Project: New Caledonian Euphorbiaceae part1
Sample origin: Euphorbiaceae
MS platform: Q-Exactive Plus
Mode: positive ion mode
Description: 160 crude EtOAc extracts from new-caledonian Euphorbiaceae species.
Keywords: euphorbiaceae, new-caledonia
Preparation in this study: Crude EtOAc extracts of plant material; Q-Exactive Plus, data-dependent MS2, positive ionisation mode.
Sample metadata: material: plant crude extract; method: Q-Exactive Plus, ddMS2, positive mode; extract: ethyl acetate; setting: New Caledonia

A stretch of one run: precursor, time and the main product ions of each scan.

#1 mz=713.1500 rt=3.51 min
{403.0105   7, 641.0006   14, 656.0258   100, 668.9998   13, 671.0500   21, 684.0205   75, 698.0449   6, 699.0438   91}

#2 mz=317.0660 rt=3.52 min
{273.0391   6, 301.0346   29, 302.0420   100, 303.0448   11, 317.0657   86}

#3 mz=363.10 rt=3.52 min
{331.0448   12, 332.0482   100, 333.0502   28, 346.0677   4, 347.0718   67, 348.0740   20, 363.0973   19}

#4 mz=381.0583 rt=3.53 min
{80.9586   5, 165.9151   4, 357.0068   6, 366.0349   34, 367.0379   5, 381.0585   100}

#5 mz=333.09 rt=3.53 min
{137.0597   23, 161.0232   6, 163.0390   15, 167.0339   22, 181.0494   7, 209.0444   6, 259.0964   18, 287.0913   4, 301.0343   13, 302.0377   100, 303.0396   35, 316.0573   6, 317.0611   100, 318.0634   38, 333.0870   35}

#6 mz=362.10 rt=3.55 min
{331.0448   100, 332.0482   33, 346.0684   56, 347.0718   23, 362.0952   20}

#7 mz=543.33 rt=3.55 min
{149.0597   2, 167.0703   8, 177.0547   5, 178.0587   1, 197.0443   13, 209.0807   1, 215.0551   4, 317.1024   3, 481.3273   1, 499.3386   8, 500.3425   1, 543.3296   100}

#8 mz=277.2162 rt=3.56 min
{55.0186   20, 55.0550   27, 57.0705   11, 67.0548   50, 69.0704   34, 71.0861   39, 79.0547   55, 81.0704   75, 83.0496   14, 83.0859   29, 91.0544   24, 93.0703   100, 95.0495   12, 95.0859   56, 97.0651   22, 97.1014   12, 99.0806   25, 105.0702   30, 107.0858   73, 109.0650   12, 109.1014   31, 111.0807   41, 119.0857   29, 121.1013   54, 133.1012   31, 135.1167   54, 145.1010   18, 147.1166   33, 149.1326   26, 151.1116   24, 161.1321   20, 163.1119   27, 163.1482   14, 165.1269   19, 171.1167   15, 277.2159   61}

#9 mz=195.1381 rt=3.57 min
{55.0550   14, 61.0113   7, 67.0549   48, 69.0705   16, 79.0547   25, 81.0340   16, 81.0704   100, 83.0496   13, 83.0860   11, 85.0288   9, 90.9481   15, 91.0546   25, 93.0703   64, 95.0496   8, 95.0859   43, 97.0650   15, 105.0703   9, 107.0858   30, 109.1016   7, 111.0809   8, 117.0699   17, 118.9252   14, 119.0857   7, 121.0649   12, 121.1013   13, 131.0854   15, 133.1012   37, 135.0805   10, 135.1168   55, 136.9355   10, 149.1324   24, 151.1117   7, 151.9590   8, 159.1169   26, 177.1273   22, 195.1378   26}

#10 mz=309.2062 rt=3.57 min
{55.0548   11, 57.0341   21, 67.0548   21, 79.0547   21, 81.0705   33, 83.0860   10, 93.0703   41, 95.0858   38, 97.1016   31, 105.0699   43, 107.0858   35, 109.1014   31, 119.0857   100, 121.0648   16, 121.1012   29, 123.0803   41, 125.0957   24, 131.0856   19, 133.1013   44, 137.0959   50, 145.1009   23, 147.0796   15, 147.1171   17, 149.0959   18, 157.1014   18, 161.0964   55, 163.1115   10, 165.0912   25, 171.1167   10, 173.1324   30, 175.1112   18, 191.1430   10, 245.1895   44, 263.2005   34, 273.1848   95, 291.1952   26}

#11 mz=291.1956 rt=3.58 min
{55.0549   24, 57.0343   19, 67.0548   27, 79.0547   26, 81.0704   42, 91.0547   16, 93.0704   58, 95.0860   39, 97.1017   25, 105.0702   64, 107.0856   35, 109.1013   43, 117.0699   17, 119.0857   100, 121.0650   21, 121.1013   27, 123.0805   60, 131.0856   22, 133.1011   48, 135.0803   22, 137.0961   59, 143.0855   19, 145.1011   25, 147.0805   27, 147.1170   20, 149.0962   27, 157.1011   16, 161.0960   60, 163.1118   22, 165.0907   30, 173.1325   24, 175.1117   23, 245.1896   46, 263.2007   29, 273.1847   77, 291.1949   32}

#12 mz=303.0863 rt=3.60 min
{107.0494   45, 135.0440   6, 147.0440   14, 163.0388   56, 167.0337   69, 168.0051   9, 181.0493   8, 183.0287   100, 184.0325   5, 186.0160   5, 229.0858   76, 230.0891   10, 257.0807   24, 285.0762   5, 287.0503   10, 303.0855   11}

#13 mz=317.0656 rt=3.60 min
{147.0441   9, 197.0439   4, 215.0184   10, 301.0341   4, 302.0417   100, 303.0449   9, 317.0652   92}

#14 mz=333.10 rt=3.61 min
{64.0699   6, 137.0596   28, 163.0388   28, 167.0338   42, 181.0495   11, 197.0448   6, 209.0445   7, 255.0645   7, 259.0963   38, 260.0993   4, 287.0912   9, 301.0340   13, 302.0374   100, 303.0397   34, 316.0582   4, 317.0609   74, 318.0630   26}

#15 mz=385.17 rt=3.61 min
{72.9374   4, 81.0703   6, 201.0364   6, 227.0361   13, 229.0522   41, 237.0572   5, 239.0728   4, 241.0520   7, 243.0316   18, 245.0468   100, 245.0698   5, 246.0498   5, 247.0416   5, 249.0582   5, 255.0672   6, 257.0850   13, 265.0513   5, 267.0674   77, 268.0717   5, 273.0417   5, 275.0577   7, 283.0626   6, 285.0787   41, 347.1310   5, 349.1458   26, 350.1506   5, 367.1586   4}

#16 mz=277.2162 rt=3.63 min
{55.0186   10, 55.0549   22, 67.0548   54, 69.0704   27, 71.0860   28, 79.0547   46, 81.0703   57, 83.0859   24, 91.0545   20, 93.0702   100, 95.0494   11, 95.0858   47, 97.0650   15, 97.1015   11, 99.0808   18, 105.0701   24, 107.0857   62, 109.1013   32, 111.0806   19, 119.0856   26, 121.1012   44, 131.0853   9, 133.1011   26, 135.1167   43, 145.1010   15, 147.1167   25, 149.1324   27, 151.1115   17, 161.1323   18, 163.1112   18, 163.1478   11, 165.1273   13, 171.1165   9, 175.1477   9, 259.2049   9, 277.2161   65}

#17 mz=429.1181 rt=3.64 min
{103.0546   9, 131.0491   30, 132.0576   9, 136.0618   4, 148.0514   6, 149.0233   5, 160.0515   8, 161.0593   9, 163.0750   5, 173.0593   7, 176.0467   16, 177.0182   4, 177.0540   6, 178.0623   12, 179.0336   25, 191.0701   100, 192.0776   37, 193.0835   5, 337.0710   5, 370.9839   11}

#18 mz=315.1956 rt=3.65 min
{83.0494   11, 95.0859   18, 107.0858   15, 119.0857   10, 121.1012   12, 133.1010   10, 145.1011   11, 147.0802   12, 157.1014   11, 159.1168   9, 169.1011   12, 171.1166   46, 183.1168   16, 185.1324   27, 195.0288   13, 195.1159   14, 197.1320   17, 209.1324   33, 211.1120   13, 211.1479   29, 213.0911   16, 213.1261   12, 223.1477   9, 225.1634   10, 227.1789   15, 236.1562   9, 237.1641   11, 239.1427   13, 251.1790   32, 255.1734   13, 269.1897   16, 279.1739   13, 297.1845   100, 298.1883   16, 301.0349   17, 315.1957   10}

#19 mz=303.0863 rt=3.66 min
{107.0494   27, 147.0438   13, 163.0388   44, 167.0337   51, 168.0052   8, 181.0495   6, 183.0287   100, 184.0322   5, 186.0155   6, 229.0857   49, 230.0898   5, 257.0806   14, 287.0503   6, 303.0858   12}

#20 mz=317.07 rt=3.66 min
{197.0443   18, 298.1873   8, 301.0335   6, 302.0418   100, 303.0451   13, 317.0653   92}

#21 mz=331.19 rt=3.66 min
{301.0340   100, 302.0373   12, 316.0575   78, 317.0605   11}

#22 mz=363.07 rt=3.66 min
{121.0285   100, 122.0321   5, 137.0596   28, 205.0495   21, 233.0445   24, 235.0602   10, 261.0391   20, 279.0496   69, 280.0532   6, 332.0484   5, 347.0716   6}

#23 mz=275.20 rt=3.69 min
{55.0550   26, 67.0547   30, 69.0704   25, 79.0548   31, 81.0702   49, 83.0859   16, 91.0546   55, 93.0702   47, 95.0859   41, 105.0701   86, 106.0735   18, 107.0857   39, 109.1014   24, 117.0698   21, 119.0856   97, 120.0890   38, 121.1010   21, 131.0854   51, 132.0889   41, 133.1011   100, 134.1043   33, 135.0805   18, 135.1169   14, 143.0850   21, 145.1009   46, 146.1043   27, 147.0804   19, 147.1166   68, 148.0836   21, 149.0961   24, 159.1170   32, 161.0958   29, 161.1319   16, 162.0994   41, 173.1320   20, 275.1999   87}

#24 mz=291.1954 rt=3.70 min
{55.0548   25, 67.0548   37, 69.0338   20, 69.0705   26, 79.0547   37, 81.0702   46, 91.0546   32, 93.0701   43, 95.0859   41, 105.0700   48, 107.0491   24, 107.0858   60, 109.1015   28, 117.0701   22, 119.0856   69, 121.1010   28, 123.0803   26, 131.0854   43, 133.0646   24, 133.1011   100, 135.0803   66, 143.0855   23, 145.1009   44, 147.0802   57, 147.1166   23, 149.0960   57, 157.1009   30, 159.1163   26, 161.0959   89, 163.1118   24, 171.1167   25, 175.1114   25, 185.1314   21, 245.1899   70, 273.1845   94, 291.1944   19}

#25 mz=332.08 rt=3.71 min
{301.0341   100, 302.0375   27, 316.0576   70, 317.0610   20, 332.0844   23}

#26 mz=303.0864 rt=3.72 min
{107.0494   19, 147.0440   15, 163.0388   42, 167.0339   46, 168.0053   9, 183.0288   100, 184.0326   6, 186.0159   8, 229.0858   29, 257.0801   8, 287.0503   5, 303.0855   16}

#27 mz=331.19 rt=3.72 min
{301.0343   100, 302.0378   11, 316.0578   77, 317.0610   11}

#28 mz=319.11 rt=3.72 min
{147.0440   6, 148.0473   6, 182.0208   6, 183.0243   5, 197.0445   83, 198.0478   100, 199.0492   25}

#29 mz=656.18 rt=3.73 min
{64.8960   20, 147.0442   16, 324.0595   6, 339.0840   100, 340.0872   39, 522.0742   69, 535.0790   4, 536.1014   5, 540.0823   17, 549.0966   11, 613.1266   17, 641.1206   15, 642.1331   4}

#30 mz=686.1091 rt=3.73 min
{64.0895   6, 147.0438   79, 354.9910   5, 355.9973   13, 357.0027   6, 371.0206   32, 372.0219   4, 373.0007   5, 389.0313   97, 390.0339   13, 403.0107   14, 404.9895   25, 407.0421   25, 415.9451   9, 416.9527   9, 431.9770   11, 433.9575   11, 451.9664   6, 501.0258   5, 508.0067   8, 517.0575   25, 523.0325   9, 525.0479   14, 536.0029   16, 536.9981   6, 551.0265   100, 552.0320   36, 569.0394   10}
